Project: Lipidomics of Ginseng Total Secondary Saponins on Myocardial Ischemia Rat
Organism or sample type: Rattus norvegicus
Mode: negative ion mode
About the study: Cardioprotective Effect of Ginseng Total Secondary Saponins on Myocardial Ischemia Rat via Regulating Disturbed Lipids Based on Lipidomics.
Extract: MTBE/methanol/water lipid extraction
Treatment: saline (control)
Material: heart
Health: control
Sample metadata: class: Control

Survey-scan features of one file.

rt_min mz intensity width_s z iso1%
3.33 723.503 2.2e4 5 1 45
3.42 836.587 3.6e4 10 1 55
3.50 949.673 1.5e4 9 1 57
3.71 847.267 6.6e4 4 1 49
6.76 943.654 3.6e4 5 1 49
6.76 1056.739 2.2e4 5 1 64
6.78 661.276 2.7e5 10 1 28
6.79 683.258 5.5e4 9 1 29
6.79 751.246 1.4e4 8 1 31
6.88 713.474 3.5e4 48 - -
6.88 826.559 3.4e4 47 - -
6.94 623.237 1.3e5 14 1 29
6.94 975.660 2.0e4 7 1 55
6.96 601.254 5.8e5 13 1 26
6.96 691.224 2.9e4 15 1 30
6.96 1088.745 1.2e4 5 1 61
7.05 714.477 1.3e4 48 - -
7.08 498.263 1.6e4 7 - -
7.10 587.240 1.8e4 13 - -
7.16 586.316 1.8e4 8 1 25
7.19 595.290 7.1e4 5 1 30
7.19 663.276 1.5e4 5 1 29
7.21 643.289 1.9e4 7 1 32
7.23 498.263 2.0e4 7 1 28
7.23 827.563 1.4e4 47 1 17
7.25 619.288 5.0e5 5 1 29
7.25 687.276 6.4e4 5 1 31
7.25 740.493 5.6e4 46 1 40
7.25 853.578 5.1e4 45 1 44
7.25 755.264 1.4e4 8 1 47
7.29 568.269 5.8e4 5 1 23
7.34 544.269 5.1e4 4 1 27
7.36 643.289 1.5e4 5 1 32
7.38 595.289 9.6e4 5 1 23
7.38 538.316 4.1e4 7 1 29
7.39 663.276 1.7e4 7 1 29
7.41 687.276 7.1e4 5 1 32
7.43 619.288 5.0e5 5 1 28
7.43 755.264 1.7e4 5 1 28
7.45 568.269 3.0e4 5 1 34
7.45 989.674 2.2e4 5 1 55
7.45 1102.760 1.4e4 5 1 73
7.49 680.317 7.1e4 5 1 34
7.50 612.329 7.4e5 5 1 30
7.50 1026.606 1.5e4 4 - -
7.50 830.501 1.4e4 4 - -
7.52 632.317 1.2e5 6 1 30
7.52 507.273 4.7e4 5 1 26
7.52 504.309 1.6e4 5 1 44
7.52 1151.651 1.5e4 4 - -
7.54 564.330 1.2e6 5 1 26
7.54 1083.663 1.2e5 5 1 60
7.54 723.502 3.8e4 5 1 36
7.54 836.587 2.4e4 26 1 42
7.56 1107.662 1.8e5 4 1 62
7.56 1155.663 3.2e4 5 1 71
7.57 588.329 2.5e6 5 1 28
7.57 1131.662 1.7e5 7 1 68
7.57 656.317 5.9e4 6 1 26
7.59 528.309 3.3e4 7 1 31
7.59 1135.597 1.7e4 5 1 62
7.61 1067.609 2.7e5 6 1 59
7.61 592.264 4.9e4 6 1 26
7.62 524.277 1.2e6 6 1 28
7.62 1049.562 2.6e5 4 1 52
7.62 1071.544 1.3e4 4 1 58
7.64 476.278 1.1e5 5 1 24
7.64 953.563 1.9e4 4 - -
7.64 476.271 1.5e4 6 - -
7.65 1025.562 2.2e5 6 1 55
7.65 977.563 7.3e4 5 1 61
7.65 1047.544 2.3e4 6 1 39
7.65 1091.610 2.2e4 8 1 59
7.65 555.272 2.1e4 4 - -
7.65 544.265 1.4e4 5 - -
7.67 500.277 1.2e6 4 1 28
7.67 1001.562 3.7e5 6 1 55
7.67 612.329 1.8e5 7 1 35
7.67 568.265 5.3e4 7 1 28
7.67 1023.544 2.7e4 5 1 47
7.69 507.272 1.8e5 4 1 25
7.69 1008.557 3.4e4 4 1 61
7.69 615.269 2.0e4 6 - -
7.70 1019.609 1.4e5 4 1 57
7.70 1087.596 1.5e4 4 - -
7.70 504.309 1.3e4 7 - -
7.72 564.330 7.3e5 5 1 27
7.72 1083.662 5.2e4 5 1 51
7.72 632.317 2.6e4 7 1 41
7.74 1043.609 1.8e5 13 1 63
7.74 1107.662 9.0e4 5 1 75
7.75 1131.662 5.6e4 6 1 56
7.77 588.329 1.2e6 6 1 27
7.77 1049.562 1.8e5 5 1 59
7.77 592.264 4.8e4 7 1 34
7.77 656.317 2.8e4 6 - -
7.79 526.284 3.3e4 8 - -
7.79 524.268 2.9e4 6 1 23
7.79 571.288 1.6e4 6 - -
7.79 524.259 1.6e4 7 - -
7.80 1026.565 1.1e5 6 - -
7.80 614.345 5.1e4 6 1 38
7.80 1047.544 1.8e4 6 1 57
7.82 953.563 2.8e4 5 1 53
7.82 544.265 1.8e4 5 - -
7.84 500.277 1.8e6 5 1 28
7.84 1001.561 6.6e5 5 1 53
7.84 977.562 1.7e5 6 1 64
7.84 476.278 1.1e5 7 1 24
7.84 500.781 2.4e4 5 - -
7.85 582.282 7.7e4 10 1 37
7.85 568.264 6.8e4 8 1 30
7.85 1023.543 5.1e4 5 1 46
7.85 615.269 4.3e4 6 1 27
7.85 853.575 3.1e4 10 - -
7.87 958.521 2.2e4 5 - -
7.87 934.521 1.6e4 4 - -
7.88 526.293 1.7e5 5 1 24
7.88 996.535 1.1e5 5 1 63
7.88 558.283 9.7e4 5 1 30
7.88 1027.573 4.9e4 9 1 64
7.88 1059.567 1.3e4 5 - -
7.90 995.608 6.9e4 6 1 53
7.90 457.236 2.3e4 4 - -
7.90 1022.550 2.0e4 4 - -
7.90 953.494 1.9e4 4 1 59
7.90 522.283 1.9e4 5 - -
7.90 1054.540 1.7e4 10 1 54
7.90 1021.624 1.4e4 6 - -
7.90 495.241 1.3e4 5 - -
7.92 540.329 4.4e5 6 1 25
7.92 991.508 1.1e5 5 1 56
7.92 990.581 6.3e4 5 1 61
7.92 471.251 5.9e4 3 - -
7.92 563.238 3.1e4 5 1 21
7.92 608.317 2.8e4 5 - -
7.92 1035.661 1.9e4 4 1 54
7.92 929.494 1.4e4 7 - -
7.92 905.495 1.4e4 6 1 49
7.93 495.251 4.8e5 7 1 25
7.95 967.508 1.3e5 7 1 57
7.95 590.345 5.1e4 7 - -
7.95 942.582 3.7e4 6 1 53
7.95 967.585 2.7e4 7 - -
7.97 972.535 4.9e4 10 1 59
7.97 948.535 3.8e4 8 1 58
7.97 1016.598 2.6e4 5 1 56
7.97 1040.598 1.9e4 6 1 60
7.98 919.509 4.0e5 7 1 51
7.98 943.508 3.5e5 8 1 51
7.98 895.509 1.3e5 6 1 44
7.98 447.251 1.2e5 11 1 18
7.98 614.345 6.2e4 6 1 38
7.98 515.238 3.1e4 6 1 26
7.98 797.442 1.6e4 5 - -
7.98 459.755 1.4e4 5 2 42
7.98 471.754 1.4e4 7 - -
8.00 471.251 4.0e5 6 1 23
8.00 539.238 5.8e4 10 1 26
8.00 941.490 2.5e4 8 1 43
8.00 965.490 2.3e4 8 1 47
8.00 900.536 1.6e4 5 1 57
8.01 924.536 2.7e4 6 1 59
8.01 597.303 2.3e4 10 1 32
8.01 1030.541 1.8e4 11 1 63
8.03 998.551 8.4e4 6 1 65
8.03 483.272 5.5e4 6 1 22
8.03 974.551 5.2e4 6 1 53
8.03 955.529 2.0e4 7 1 50
8.03 452.278 1.6e4 5 - -
8.03 1006.540 1.5e4 9 1 49
8.05 526.293 2.9e5 7 1 29
8.05 534.283 1.5e4 8 1 39
8.05 1054.596 1.5e4 4 - -
8.05 1020.533 1.3e4 5 - -
8.06 594.280 2.8e4 6 1 35
8.06 502.293 2.0e4 5 1 26
8.08 558.282 9.0e4 7 1 30
8.10 966.584 7.1e4 6 1 57
8.10 942.583 5.2e4 6 1 56
8.10 1022.629 2.1e4 9 1 28
8.10 480.309 1.9e4 8 1 24
8.10 572.298 1.6e4 6 - -
8.13 540.329 2.1e6 6 1 24
8.13 1035.662 2.4e5 5 1 55
8.13 608.317 1.1e5 8 1 30
8.13 1103.650 2.9e4 6 1 52
8.13 676.304 1.6e4 6 1 30
8.13 1085.679 1.4e4 4 1 51
8.15 591.349 1.4e4 13 1 15
8.17 1061.677 9.6e4 6 1 55
8.17 1021.626 2.7e4 11 - -
8.19 566.345 1.3e6 6 1 26
8.19 992.599 1.6e4 8 1 44
8.20 947.610 6.8e4 6 1 43
8.20 1087.694 4.6e4 7 1 62
8.20 1047.641 3.8e4 6 1 57
8.22 973.625 1.4e5 5 1 52
8.22 452.278 1.3e5 6 1 19
8.22 905.563 8.5e4 5 1 46
8.22 979.578 3.2e4 5 1 52
8.22 1041.613 2.4e4 6 1 40
8.22 452.272 2.3e4 5 - -
8.22 502.294 1.7e4 12 - -
8.22 506.325 1.5e4 9 1 31
8.24 950.551 2.4e4 5 1 52
8.24 520.265 2.2e4 7 1 26
8.24 927.545 1.6e4 5 - -
8.25 566.334 2.9e4 12 - -
8.25 1018.615 1.6e4 6 1 68
8.27 497.267 6.5e4 5 1 33
8.27 614.345 2.6e4 6 1 35
8.27 572.298 1.6e4 6 1 34
8.27 931.578 1.3e4 6 1 46
8.31 826.558 3.1e4 43 1 50
8.33 509.288 6.8e4 8 1 25
8.33 853.576 3.6e4 45 1 49
8.33 546.281 1.8e4 5 - -
8.33 1005.595 1.3e4 5 1 53
8.34 526.293 1.4e5 7 1 32
8.34 594.280 3.4e4 7 1 27
8.34 713.473 3.3e4 66 1 41
8.34 577.275 1.5e4 7 1 27
8.36 1047.642 3.3e4 4 - -
8.38 634.332 8.8e4 9 1 32
8.38 616.361 7.1e4 5 1 34
8.38 702.320 1.4e4 9 1 28
8.40 566.345 8.7e5 10 1 27
8.40 1087.694 5.0e4 7 1 59
8.40 506.325 1.7e4 8 - -
8.42 994.614 1.8e4 4 1 45
8.43 944.598 2.1e5 6 1 53
8.43 566.335 3.1e4 4 - -
8.43 1012.586 2.7e4 6 1 54
8.43 423.246 2.1e4 7 - -
8.43 1101.756 1.7e4 8 1 75
8.45 847.509 2.1e5 6 1 44
8.45 423.251 1.6e5 6 1 26
8.45 869.491 3.2e4 6 1 40
8.47 952.567 6.4e4 5 1 48
8.47 1049.656 2.2e4 6 1 59
8.48 491.238 4.5e4 9 1 25
8.48 999.640 3.1e4 8 1 44
8.50 902.551 8.5e4 7 1 46
8.50 592.361 3.0e4 5 1 34
8.50 1007.609 2.6e4 6 1 57
8.50 924.534 2.2e4 6 1 39
8.52 478.293 1.8e5 6 1 20
8.52 546.281 4.9e4 8 1 29
8.52 957.594 4.1e4 6 1 49
8.54 497.267 4.8e4 4 1 29
8.56 616.361 5.2e4 7 1 35
8.59 599.320 3.8e4 7 1 27
8.61 1017.706 1.6e4 8 1 58
8.63 1057.628 3.4e4 5 1 57
8.65 528.309 4.5e5 5 1 28
8.65 596.297 6.4e4 7 1 31
8.65 664.284 1.3e4 7 1 39
8.67 554.346 7.3e4 5 1 22
8.67 449.267 3.9e4 5 1 22
8.68 978.585 2.2e4 7 1 52
8.70 592.362 4.2e4 7 1 28
8.72 899.542 6.4e4 7 1 45
8.72 921.525 2.4e4 5 1 46
8.72 585.242 1.6e4 8 1 33
8.74 517.255 4.9e4 8 1 26
8.76 449.267 1.6e5 7 1 26
8.76 466.294 2.3e4 5 1 21
8.76 916.569 1.6e4 4 1 34
8.79 1049.596 1.8e4 5 1 55
8.81 599.319 3.7e5 8 1 28
8.81 667.307 4.9e4 8 1 32
8.81 740.492 4.8e4 42 1 37
8.83 499.283 4.9e4 7 1 32
8.85 567.271 1.4e4 7 1 32
8.90 524.300 7.2e4 7 1 23
8.98 1091.730 1.3e4 4 - -
8.98 704.337 1.3e4 7 1 42
8.99 568.362 3.6e5 7 1 30
9.07 480.310 1.5e5 7 1 24
9.08 548.297 4.2e4 5 1 26
9.08 961.628 3.1e4 5 1 46
9.08 983.610 1.2e4 4 1 36
9.10 616.284 1.5e4 7 1 27
9.14 763.531 6.4e4 4 1 48
9.14 511.304 2.1e4 5 - -
9.14 762.536 1.6e4 4 - -
9.16 739.531 1.7e5 6 1 42
9.18 636.349 2.3e5 8 1 27
9.18 738.535 4.0e4 6 - -
9.18 704.336 3.3e4 8 1 32
9.19 568.361 2.8e6 7 1 27
9.19 508.341 4.8e4 7 1 25
9.19 723.502 3.1e4 12 1 38
9.19 1159.716 3.0e4 6 1 59
9.19 585.351 1.7e4 8 1 32
9.21 715.531 3.4e5 6 1 44
9.21 1091.726 2.2e5 5 1 54
9.21 714.535 8.4e4 6 1 18
9.24 1071.660 3.2e4 5 1 60
9.26 1003.671 2.4e5 6 1 50
9.28 480.308 1.5e6 5 1 21
9.30 961.623 6.5e5 5 1 48
9.30 983.606 9.7e4 6 1 52
9.30 480.812 2.5e4 5 - -
9.30 1051.594 1.9e4 7 1 58
9.31 548.296 1.4e5 7 1 24
9.31 740.491 5.5e4 23 1 44
9.31 853.576 5.1e4 10 1 39
9.31 826.557 3.4e4 22 1 50
9.33 616.283 2.1e4 10 - -
9.35 918.584 4.0e4 6 1 49
9.36 713.472 3.5e4 29 1 35
9.38 594.377 2.2e4 5 1 34
9.38 437.267 1.8e4 5 - -
9.40 932.598 9.0e4 7 1 50
9.40 889.556 2.9e4 5 1 45
9.40 954.580 2.0e4 6 1 51
9.44 519.270 1.4e5 11 1 24
9.44 925.553 1.1e5 7 1 49
9.45 903.570 8.4e5 6 1 42
9.45 451.282 8.1e5 4 1 16
9.45 451.785 3.6e4 6 - -
9.45 993.541 2.3e4 8 1 53
9.45 990.603 1.8e4 7 1 55
9.47 538.314 3.4e4 8 1 23
9.47 506.324 2.4e4 6 1 35
9.47 958.614 1.4e4 5 1 56
9.52 587.257 2.4e4 15 1 26
9.65 667.533 4.3e4 5 1 39
9.69 582.378 3.6e4 7 1 27
9.78 494.326 2.7e4 7 1 25
9.87 719.564 5.8e4 5 1 44
9.87 718.568 1.3e4 5 - -
10.12 596.394 2.0e4 7 1 30
10.38 758.403 2.7e4 5 1 43
10.38 712.397 2.0e4 5 1 36
10.40 776.413 2.0e4 9 1 39
10.49 740.492 1.1e5 7 1 36
10.51 723.594 9.1e5 4 1 39
10.51 722.598 1.8e5 4 - -
10.51 713.474 8.5e4 5 1 38
10.51 853.577 6.3e4 5 1 41
10.51 826.559 5.9e4 7 1 44
10.51 457.298 2.8e4 5 1 31
10.51 455.319 2.0e4 5 - -
10.51 728.626 1.7e4 4 - -
10.51 719.563 1.4e4 4 - -
10.56 750.389 1.2e5 7 1 45
10.56 714.413 1.1e5 10 1 45
10.56 777.408 4.9e4 5 1 44
10.58 760.418 2.5e5 8 1 46
10.58 828.407 4.4e4 4 1 51
10.58 799.430 2.4e4 7 1 49
10.63 734.393 3.1e5 7 1 42
10.63 812.411 2.3e4 8 1 53
10.65 744.421 5.0e6 5 1 45
10.65 698.417 1.4e6 5 1 43
10.65 761.411 6.8e4 7 1 52
10.65 783.434 3.4e4 7 1 46
10.65 699.405 2.4e4 6 1 24
10.65 745.456 1.5e4 5 1 26
10.67 508.282 4.3e4 5 1 25
10.67 745.443 1.7e4 5 1 18
10.67 555.311 1.3e4 4 - -
10.67 758.438 1.2e4 5 1 39
10.68 744.398 4.0e4 7 1 46
10.79 723.502 7.5e4 5 1 38
10.79 836.587 3.5e4 25 - -
10.97 923.505 6.5e5 12 1 46
10.97 945.488 9.5e4 12 1 54
10.97 461.753 2.8e4 12 2 46
10.99 1013.477 2.0e4 14 1 47
11.03 923.481 2.1e4 7 - -
11.17 419.296 4.0e4 4 1 34
11.28 723.503 6.8e4 5 1 37
11.28 714.478 4.4e4 5 - -
11.28 925.525 2.2e4 9 1 47
11.28 828.555 2.1e4 13 1 48
11.28 861.470 2.0e4 10 1 46
11.28 837.591 1.5e4 23 1 25
11.36 911.485 1.9e4 13 1 50
11.38 1013.476 1.7e4 8 1 65
11.39 826.559 7.9e4 13 1 42
11.39 945.487 7.8e4 9 1 49
11.39 853.577 7.7e4 7 - -
11.39 837.469 1.8e4 10 - -
11.41 461.752 3.4e4 10 2 51
11.41 939.642 1.6e4 5 1 53
11.41 966.662 1.6e4 5 1 57
11.43 923.504 9.2e5 10 1 46
11.48 887.487 2.6e4 14 1 51
11.54 863.538 1.5e4 16 1 55
11.55 431.742 9.8e4 16 2 48
11.55 431.747 2.6e4 16 2 46
11.57 863.482 3.1e6 16 1 46
11.57 885.466 2.0e5 19 1 46
11.57 953.454 4.2e4 19 1 42
11.57 901.440 1.8e4 17 - -
11.60 762.508 2.0e4 10 1 39
